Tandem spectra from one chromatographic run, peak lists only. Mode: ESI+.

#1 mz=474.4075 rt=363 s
110.0998/7,129.9894/8,144.1003/7,159.0706/7,199.1261/7,231.0989/8,236.1507/100,237.1514/30,251.1622/7,287.0587/7,288.1454/10,292.1623/8,294.1385/7,300.9626/7,302.1411/7,306.8149/7,313.2772/8,335.0795/8,367.1853/7,381.1464/10,401.6885/8,428.1716/7,431.6789/8,434.2296/10,441.6800/8,456.3652/40,457.3629/12,472.4076/10

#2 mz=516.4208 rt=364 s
101.0057/69,108.0588/69,132.1012/100,179.1142/72,189.1642/84,197.1625/79,207.1812/79,217.0961/72,231.1019/77,242.0344/66,245.2337/62,249.1384/77,261.2271/72,289.1259/79,293.1734/64,313.1742/84,326.2393/69,335.2252/70,361.1850/64,373.2158/72,386.8241/93,395.2374/79,410.3618/72,446.2084/72,448.2368/66,483.2714/69,495.3857/74,505.0348/64

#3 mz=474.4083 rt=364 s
112.0881/9,124.9901/9,144.1008/24,145.1146/9,160.0534/12,162.9770/10,195.0833/9,236.1496/100,237.1516/26,266.1484/11,267.1233/9,279.2198/9,313.2655/10,371.2345/9,378.2147/10,398.2973/9,412.3918/10,422.7490/9,428.1590/9,429.2277/11,430.1419/10,451.1464/9,455.7249/10,456.3654/36,470.1151/10,471.2562/11,471.4135/9,472.2058/13

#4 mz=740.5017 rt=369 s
105.0741/19,151.1098/16,159.0834/16,183.1770/19,219.2080/24,225.8324/17,241.1655/17,287.9871/18,300.1454/16,302.1632/20,303.1697/17,321.1307/17,326.1894/16,373.2342/27,387.2122/15,389.2327/43,429.2187/16,485.1988/16,497.3853/21,577.3877/17,594.3983/100,595.3470/16,595.4055/62,596.4181/19,622.4119/16,677.3310/17,680.2188/16,738.4355/16

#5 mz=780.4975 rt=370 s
157.1066/10,194.0843/18,308.1455/20,309.1397/13,313.2907/10,380.1666/88,381.1724/21,407.2413/11,419.2422/12,423.2713/12,424.3838/10,476.8450/10,544.3621/16,576.3569/18,589.8437/10,598.3790/13,616.3772/35,617.3889/17,634.3932/100,635.3945/31,636.3927/32,690.4205/19,708.4342/47,709.4345/10,742.4509/11,748.6835/10,762.4323/16,764.4302/13

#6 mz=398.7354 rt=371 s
130.9989/33,139.0733/27,155.1026/28,161.1254/31,174.1397/27,183.0697/26,198.0999/31,228.0568/47,242.1461/32,247.7679/31,283.2570/30,299.1257/33,301.1374/45,309.7188/38,316.6730/81,318.6853/28,319.1509/28,325.6822/35,326.1139/27,326.1841/53,326.6739/30,327.1857/28,359.9535/28,374.2203/27,377.6660/28,378.2076/29,380.1645/26,397.2325/100

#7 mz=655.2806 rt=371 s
91.0576/26,137.0623/29,162.0614/28,184.0970/36,245.1448/34,287.1670/25,287.1906/27,289.1837/28,304.1683/36,315.0367/28,318.1172/29,331.1826/24,339.1931/48,341.1762/33,450.1901/26,489.1660/29,509.2208/38,513.2841/30,518.1907/51,551.2401/30,566.2161/58,567.2157/43,568.2328/29,569.2366/43,581.2262/27,594.3228/25,625.2250/25,653.2285/100

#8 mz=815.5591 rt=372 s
165.0925/51,188.1037/56,223.1753/57,229.1005/57,229.1547/58,237.1552/49,245.1433/52,248.2032/46,263.1249/57,264.0780/46,305.1649/51,329.2186/52,333.2496/54,340.2097/61,342.7029/48,406.1857/55,407.2385/100,424.9656/49,470.3871/54,485.3340/52,493.2795/47,644.2960/49,679.1439/80,701.3425/53,710.2879/49,735.3853/59,813.3313/72,813.5697/55

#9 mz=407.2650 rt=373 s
193.1221/16,205.0865/16,206.0884/18,208.1396/20,219.1063/15,247.1339/16,247.1654/18,248.1762/14,249.1458/61,263.1615/46,264.1629/13,272.2903/12,289.1762/60,290.1759/22,303.1897/33,315.1918/20,329.2097/14,330.2448/14,339.1887/15,343.1892/23,361.2004/33,362.2032/24,372.2591/15,373.2343/100,374.2375/25,379.7024/13,405.2159/27,405.2595/25

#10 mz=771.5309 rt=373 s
148.9635/41,185.9917/38,226.9519/55,234.0853/45,245.1433/34,255.0595/43,299.0875/34,303.1034/35,319.2216/34,338.1647/37,375.2575/38,388.1755/48,389.2231/56,390.2288/34,406.1815/88,407.1841/63,407.2382/38,411.2006/39,419.2743/34,420.2121/35,436.1682/33,490.2830/33,583.2437/100,602.4271/41,684.2358/48,747.8605/39,768.4461/64,769.4627/65

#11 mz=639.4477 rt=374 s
149.0995/67,155.1346/92,171.1430/63,181.0422/61,184.0713/81,261.1820/67,297.2353/64,308.1514/70,313.2481/70,315.2377/60,326.8362/70,331.1677/66,349.1616/61,371.1745/64,372.1708/73,373.2388/85,413.2532/66,466.2357/70,473.7121/100,479.3682/64,508.3540/64,509.1934/60,528.1140/72,531.2009/61,564.2267/60,621.1754/63,623.1708/63,624.2593/60

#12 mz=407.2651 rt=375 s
205.0884/10,237.1454/14,247.1293/8,248.1763/12,249.1459/22,259.1621/9,262.1577/8,263.1628/39,264.1653/8,265.1774/9,276.1646/9,277.1743/16,289.1773/100,290.1831/13,293.1738/9,301.1769/11,303.1898/9,315.1882/13,343.1899/24,347.2153/12,361.1971/38,362.2000/8,373.2357/41,374.2387/12,385.1434/8,389.2299/13,405.2144/9,405.2581/14

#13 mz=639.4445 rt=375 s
122.1038/52,125.0459/53,184.0781/51,200.1104/56,246.1042/61,259.2787/54,261.2081/58,268.0547/56,282.2445/61,292.2749/61,317.1702/72,321.2091/100,343.0792/62,346.1417/57,351.1767/51,381.1235/61,394.1703/56,421.9808/58,455.9721/56,483.6526/77,491.0947/52,507.1798/51,549.2584/54,573.0587/51,605.3229/58,620.4572/52,629.8412/57,637.9429/52

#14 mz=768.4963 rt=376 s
73.9229/59,185.0703/57,292.1729/57,295.0918/51,301.1046/59,304.1961/50,305.1270/48,327.1389/48,329.1865/50,349.2401/55,363.9364/52,367.8114/71,371.2108/49,373.2201/50,387.2395/57,406.1837/100,406.2285/49,423.2408/50,449.2322/54,449.3208/52,512.7883/52,577.2298/81,583.2729/66,605.7734/57,620.3878/91,728.6667/60,752.3962/52,766.3409/52

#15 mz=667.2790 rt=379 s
264.9715/11,369.1968/11,473.2043/12,475.0343/8,475.2050/9,500.1890/13,501.1896/10,502.1984/12,503.1963/12,516.1710/16,517.1851/9,531.2117/19,532.2056/10,537.2112/12,551.2350/22,552.2316/19,556.3981/8,561.2119/8,563.1896/22,565.2018/44,567.2149/14,578.2141/9,579.2159/8,580.2280/44,581.2319/13,583.8077/8,624.2913/8,665.2240/100

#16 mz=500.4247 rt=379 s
109.1039/27,131.0899/23,184.0888/24,226.9543/22,236.1488/100,251.1402/24,265.2112/29,266.1649/24,278.2532/25,291.1191/24,327.2862/25,339.2819/23,343.1932/24,353.2080/26,378.2228/28,415.2015/28,420.1837/23,433.1854/23,433.2599/22,434.2007/23,438.2073/24,439.4162/23,453.1927/22,456.1970/22,463.1173/25,482.3867/31,484.3177/23,498.4023/24

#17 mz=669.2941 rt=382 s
345.2018/3,489.1936/3,503.2065/4,507.2378/3,523.2251/3,531.2029/3,532.2086/5,533.2190/3,537.2133/3,539.2260/4,540.2272/3,551.2264/10,552.2330/4,553.2418/14,554.2485/10,555.2549/3,563.2274/3,565.2060/6,565.2462/5,567.2218/12,568.2228/5,580.2314/14,581.2308/7,582.2469/17,583.2485/12,584.2519/4,665.2203/3,667.2394/100

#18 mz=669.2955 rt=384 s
345.2051/8,476.2194/8,489.1918/8,503.2039/10,505.2116/8,510.2140/9,512.2359/8,518.1912/9,532.1951/8,533.2086/12,537.2444/9,539.2291/13,541.2362/9,549.2049/9,551.2225/15,552.2309/9,553.2448/51,554.2449/35,565.2391/15,567.2215/54,568.2253/18,580.2291/16,581.2334/23,582.2474/91,583.2488/36,584.2579/8,665.2239/7,667.2398/100

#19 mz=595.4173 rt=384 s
95.0561/63,123.0490/46,126.0561/53,149.0560/49,155.0667/67,173.0935/45,197.0454/46,200.1020/100,215.1392/57,240.1499/52,243.1226/49,268.1558/47,275.1947/52,297.0574/48,303.1974/49,309.2042/47,333.1448/47,368.2123/46,393.6649/55,435.2052/51,487.9907/46,508.1618/47,538.2700/58,551.1163/57,556.0325/48,592.8802/49,593.3309/60,593.3946/57

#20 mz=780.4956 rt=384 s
141.0564/15,164.9317/15,171.9252/14,207.1156/18,291.9723/15,308.1474/30,309.1436/23,324.1458/24,380.1682/93,381.1723/16,544.3644/31,562.3622/43,563.3712/16,576.3508/19,594.3651/25,610.3201/14,616.3811/30,619.5406/15,620.3759/31,634.3933/100,635.3952/65,636.3753/15,676.3913/16,690.4164/26,691.4207/15,708.4272/70,709.4257/29,762.4395/22

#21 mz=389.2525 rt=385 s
114.8635/9,122.1019/10,129.0523/10,137.0161/12,150.0298/11,151.0749/11,157.0721/11,164.1306/11,172.0561/11,220.1453/11,240.0980/10,257.1560/10,271.1728/11,274.1960/10,279.1645/9,293.0519/9,299.6843/20,301.1951/12,307.9326/9,313.1824/10,313.2155/14,317.6937/10,328.1231/9,343.1867/100,344.1920/26,372.2254/16,373.2270/12,374.2493/16

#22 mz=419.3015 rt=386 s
128.0415/69,142.0559/77,145.0457/90,145.1009/74,159.0788/84,159.1126/76,200.0941/68,207.1189/84,229.0502/76,277.2195/81,283.0850/87,288.1702/92,290.1828/77,293.1745/71,305.9105/69,311.2590/84,325.6851/81,326.1147/100,326.1814/68,338.2401/74,341.2029/79,345.1918/68,351.2448/89,390.2068/86,399.2766/82,406.7271/69,417.2585/71,417.4809/86

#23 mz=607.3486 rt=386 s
115.0576/43,119.0818/35,160.0919/42,167.0705/40,171.1176/35,185.0925/35,249.0067/41,249.1111/35,250.0479/44,266.1383/48,293.9008/35,294.2079/38,317.1746/35,331.2197/40,338.1806/35,339.1365/43,346.8910/40,381.2967/100,382.3134/59,383.2954/39,406.1845/86,410.2061/44,455.6759/36,473.3242/46,543.2321/39,560.2841/36,589.3041/65,605.4100/96

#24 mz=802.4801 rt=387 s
152.1163/7,160.0343/12,216.0567/11,233.1160/10,240.0858/6,295.1406/6,324.1736/7,330.1273/28,330.2482/8,339.2282/7,389.2994/7,435.2672/7,548.3557/7,584.3501/7,585.3570/9,610.3278/8,611.3247/8,612.3457/9,616.3441/100,617.3495/23,636.3655/8,637.3793/8,667.8008/7,672.3082/6,730.4119/39,731.4153/29,732.4136/9,790.9429/8

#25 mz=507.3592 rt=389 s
104.1091/45,139.0734/43,142.0627/41,146.0851/41,171.0808/37,184.1012/54,197.0482/39,216.0919/34,219.0890/39,258.1297/42,270.0330/34,273.1452/36,283.2016/45,289.1061/37,290.2339/35,293.2114/35,376.1748/38,380.1813/40,381.1884/100,383.1894/34,392.2764/38,408.3292/48,413.1002/40,414.0593/39,435.2294/39,447.2606/36,487.3404/46,505.3657/93

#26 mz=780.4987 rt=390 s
308.1476/9,324.1422/6,380.1677/39,381.1705/9,382.1803/3,423.2710/5,430.2922/3,544.3579/8,545.3557/3,562.3695/13,563.3691/4,576.3466/4,594.3992/12,595.4037/5,596.4014/3,616.3793/18,617.3842/5,634.3912/100,635.3938/35,636.3958/11,676.3990/3,690.4190/5,708.4261/13,709.4319/6,740.4628/5,741.4590/2,762.4348/7,763.4393/4

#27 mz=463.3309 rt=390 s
127.0378/20,156.0763/18,162.1244/27,186.0865/17,187.0869/23,189.0874/18,191.1040/18,199.1034/22,200.1297/18,207.0034/17,231.1440/22,254.1352/17,271.1649/23,287.1528/25,309.1615/17,331.1601/19,337.2099/23,338.1613/16,377.1829/33,411.3011/22,417.4138/20,417.6823/25,429.1929/20,444.5112/20,451.7739/18,460.1877/19,460.3976/78,461.4045/100

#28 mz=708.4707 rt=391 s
148.1193/23,151.0741/19,184.1155/21,244.0942/23,263.1408/19,277.0955/21,290.1619/27,308.1457/36,315.1031/23,329.1280/20,348.2137/20,375.2455/33,399.0480/24,409.2776/19,412.9332/21,419.1790/29,423.2730/38,430.2985/30,459.1168/21,472.1839/22,521.7713/22,554.3030/28,562.3702/100,563.3721/51,629.2889/26,630.2919/37,683.0851/20,696.3599/20

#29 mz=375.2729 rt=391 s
129.0700/52,153.0450/47,156.0856/59,159.1160/65,165.0109/51,171.1172/56,173.1011/59,176.9927/52,183.1154/60,203.0998/52,205.1583/47,246.1542/69,249.7515/47,260.7226/63,278.1074/61,279.2335/100,281.1489/71,291.1702/48,331.1173/55,342.2540/53,344.2339/51,362.0595/53,367.2047/67,373.2350/92

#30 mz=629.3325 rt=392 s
107.0476/40,108.0899/50,116.9198/53,181.0505/41,186.9920/43,195.0086/57,245.2059/45,253.1342/38,256.1351/40,270.9818/60,285.0833/41,313.2097/44,325.2124/43,328.1763/38,331.2188/39,345.0194/43,345.1871/59,429.2144/45,444.2310/39,449.7299/53,454.1636/52,464.2703/38,476.2324/41,479.2423/40,555.2583/38,593.3044/47,626.2871/100,627.3304/43

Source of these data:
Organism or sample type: Cyanobacteria
MS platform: maXis
Preparation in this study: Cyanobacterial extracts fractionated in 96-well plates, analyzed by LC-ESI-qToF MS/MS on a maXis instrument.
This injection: method: LC-ESI-qToF MS/MS, maXis
Data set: Cyanobacteria
Accession: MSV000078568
